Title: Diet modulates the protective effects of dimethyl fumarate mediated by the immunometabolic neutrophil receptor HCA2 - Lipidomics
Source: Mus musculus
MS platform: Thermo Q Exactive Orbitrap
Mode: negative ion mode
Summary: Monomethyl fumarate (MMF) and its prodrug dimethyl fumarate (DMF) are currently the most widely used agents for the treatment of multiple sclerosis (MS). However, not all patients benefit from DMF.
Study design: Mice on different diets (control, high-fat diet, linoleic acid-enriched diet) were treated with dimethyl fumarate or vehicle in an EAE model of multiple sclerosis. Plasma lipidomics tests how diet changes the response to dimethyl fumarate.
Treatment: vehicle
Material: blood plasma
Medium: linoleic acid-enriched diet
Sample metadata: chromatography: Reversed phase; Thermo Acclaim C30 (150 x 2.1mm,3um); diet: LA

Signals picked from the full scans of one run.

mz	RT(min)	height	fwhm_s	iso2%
772.807	20.06	3.6e4	33	-
894.815	20.11	5.1e5	14	24
884.785	20.11	7.8e4	14	58
911.805	20.11	7.7e4	17	-
972.863	20.11	6.9e4	50	-
1046.854	20.11	5.4e4	39	-
888.803	20.11	4.2e4	33	-
703.662	20.16	3.8e5	11	12
1120.915	20.16	1.0e5	22	-
849.699	20.16	8.4e4	11	-
771.650	20.16	5.9e4	11	-
729.678	20.21	4.2e4	17	-
1139.943	20.21	3.5e4	25	-
1080.903	20.25	3.0e5	14	27
1002.851	20.25	1.9e5	11	-
547.546	20.25	7.0e4	14	-
946.844	20.25	5.9e4	28	-
872.808	20.25	3.6e4	14	-
1072.870	20.25	3.6e4	16	-
862.788	20.30	3.4e5	11	-
1106.919	20.30	8.6e4	19	-
1148.890	20.30	6.3e4	11	29
908.830	20.34	2.0e5	14	23
1390.052	20.34	1.1e5	17	37
976.836	20.34	7.7e4	14	-
978.851	20.39	1.1e6	11	-
1120.935	20.39	9.4e5	11	-
902.819	20.39	5.8e5	20	-
864.802	20.39	3.8e5	11	18
1188.922	20.39	2.9e5	11	-
968.822	20.39	1.6e5	14	57
1110.906	20.39	1.6e5	14	-
1256.908	20.39	9.9e4	11	-
995.841	20.39	8.8e4	11	-
1137.926	20.39	6.6e4	14	-
1074.931	20.39	5.5e4	11	-
817.694	20.39	4.6e4	11	-
1178.898	20.39	4.5e4	14	-
1022.852	20.39	4.1e4	14	-
984.864	20.39	3.9e4	17	-
1412.033	20.39	3.4e4	19	-
1375.964	20.39	3.3e4	20	-
928.835	20.43	6.5e5	20	-
952.835	20.43	5.3e5	11	-
578.869	20.43	2.4e5	20	32
316.948	20.43	1.6e5	20	-
918.807	20.43	1.5e5	17	46
717.678	20.43	8.8e4	11	-
942.807	20.43	8.0e4	11	-
630.886	20.43	7.7e4	20	-
1010.840	20.43	7.5e4	22	-
850.821	20.43	6.9e4	20	-
892.789	20.43	6.8e4	14	-
442.894	20.43	5.9e4	20	-
496.949	20.43	5.8e4	20	-
769.089	20.43	5.5e4	20	-
966.867	20.43	5.1e4	11	-
938.837	20.43	5.0e4	17	-
700.912	20.43	4.8e4	20	-
837.076	20.43	4.7e4	17	-
934.850	20.43	4.7e4	20	-
986.794	20.43	4.6e4	22	-
874.824	20.43	4.6e4	14	-
752.904	20.43	4.6e4	20	-
351.135	20.43	4.4e4	47	-
1000.811	20.43	3.7e4	20	-
1054.781	20.43	3.6e4	22	-
568.841	20.43	3.4e4	20	-
834.849	20.43	3.3e4	17	-
588.898	20.49	1.1e6	20	5
520.910	20.49	1.0e6	20	4
1094.919	20.49	9.0e5	11	-
954.850	20.49	7.9e5	14	-
656.886	20.49	6.3e5	20	4
602.914	20.49	4.8e5	20	-
724.874	20.49	4.0e5	20	-
534.926	20.49	3.8e5	22	-
670.902	20.49	2.9e5	20	-
792.861	20.49	2.7e5	20	-
1162.906	20.49	2.3e5	11	46
738.889	20.49	2.1e5	20	-
384.935	20.49	1.6e5	22	-
860.849	20.49	1.6e5	20	-
806.877	20.49	1.4e5	20	-
714.845	20.49	1.4e5	20	-
893.795	20.49	1.2e5	14	-
1084.890	20.49	1.1e5	9	53
497.139	20.49	1.0e5	78	-
565.126	20.49	1.0e5	28	-
944.822	20.49	1.0e5	20	-
874.864	20.49	1.0e5	20	-
782.832	20.49	9.4e4	20	-
1230.894	20.49	8.7e4	9	59
592.885	20.49	8.7e4	20	-
605.889	20.49	8.4e4	20	-
537.901	20.49	8.0e4	20	-
512.878	20.49	7.3e4	20	-
728.860	20.49	6.9e4	20	-
1048.915	20.49	6.4e4	9	-
673.877	20.49	5.8e4	17	-
716.842	20.49	5.1e4	20	-
766.861	20.49	4.9e4	20	-
960.862	20.49	4.5e4	17	-
820.892	20.49	4.3e4	20	-
888.879	20.49	4.0e4	17	-
1427.993	20.49	4.0e4	28	-
1401.978	20.49	4.0e4	22	-
741.864	20.49	3.5e4	17	-
1146.815	20.49	3.4e4	17	-
1121.927	20.53	7.5e5	28	23
1189.916	20.53	2.1e5	20	29
510.882	20.53	2.1e5	20	-
646.857	20.53	1.9e5	20	35
866.773	20.53	1.8e5	11	-
378.153	20.53	1.7e5	22	-
1257.901	20.53	1.1e5	20	39
616.929	20.53	1.0e5	20	-
990.851	20.53	9.4e4	14	-
633.114	20.53	9.3e4	22	-
701.101	20.53	8.7e4	20	-
660.873	20.53	8.5e4	20	-
1325.884	20.53	8.0e4	14	-
940.837	20.53	7.6e4	17	-
564.937	20.53	7.4e4	20	-
632.925	20.53	7.2e4	20	-
684.917	20.53	6.9e4	20	-
1024.864	20.53	6.6e4	14	-
524.897	20.53	6.3e4	20	-
1393.871	20.53	6.2e4	20	-
796.847	20.53	6.1e4	20	-
698.874	20.53	5.9e4	20	-
1078.828	20.53	5.0e4	20	-
1461.861	20.53	4.9e4	11	-
593.589	20.53	4.4e4	86	-
644.903	20.53	3.4e4	19	-
878.817	20.58	9.2e5	14	17
922.846	20.58	5.8e5	11	22
561.562	20.58	3.9e5	11	-
948.861	20.58	2.4e5	22	-
998.877	20.58	1.2e5	14	-
939.838	20.58	7.3e4	20	-
895.813	20.58	6.8e4	14	-
912.815	20.58	6.4e4	11	65
1299.870	20.58	5.0e4	20	-
1367.854	20.58	4.3e4	11	-
1096.912	20.62	3.4e5	28	15
757.708	20.62	1.4e5	14	-
1033.844	20.62	7.5e4	8	-
1176.922	20.62	5.2e4	11	-
900.839	20.62	3.6e4	11	-
925.749	20.62	3.4e4	11	-
731.692	20.67	7.6e5	11	14
966.849	20.67	3.5e5	14	-
890.818	20.67	3.0e5	14	-
1108.934	20.67	2.8e5	11	26
974.876	20.67	1.2e5	22	-
1069.889	20.67	8.5e4	19	25
875.735	20.72	2.2e5	11	21
901.750	20.72	1.7e5	14	36
916.834	20.72	1.7e5	17	-
951.765	20.72	6.7e4	11	-
607.604	20.72	3.5e4	77	-
942.850	20.76	2.8e5	16	-
892.833	20.76	2.7e5	13	16
1004.865	20.76	2.0e5	11	-
1053.885	20.76	1.6e5	13	-
936.861	20.76	1.6e5	16	22
927.765	20.76	5.4e4	19	-
1350.037	20.76	4.9e4	13	55
293.176	20.81	2.2e5	71	-
962.875	20.81	9.2e4	16	-
809.739	20.81	5.8e4	11	-
1076.826	20.81	5.2e4	25	-
1403.993	20.81	4.7e4	19	48
992.862	20.81	4.0e4	22	-
1377.977	20.81	3.4e4	13	-
361.163	20.85	8.7e5	58	3
970.835	20.85	1.3e5	13	52
920.820	20.85	1.2e5	19	-
921.825	20.85	1.2e5	13	-
961.787	20.85	6.9e4	8	-
1430.009	20.85	6.6e4	19	49
997.857	20.85	6.4e4	11	-
575.577	20.85	5.6e4	11	-
409.311	20.85	4.5e4	88	-
771.724	20.85	4.4e4	13	-
520.910	20.89	5.7e5	14	-
452.923	20.89	2.4e5	16	-
602.913	20.89	2.3e5	14	-
656.885	20.89	2.3e5	11	-
745.708	20.89	1.8e5	11	12
378.153	20.89	1.5e5	16	-
724.873	20.89	1.4e5	13	-
670.901	20.89	1.1e5	11	-
968.863	20.89	1.1e5	28	-
429.150	20.89	1.0e5	16	-
497.138	20.89	1.0e5	16	-
578.869	20.89	9.9e4	11	-
466.938	20.89	9.7e4	16	-
1110.924	20.89	9.2e4	17	-
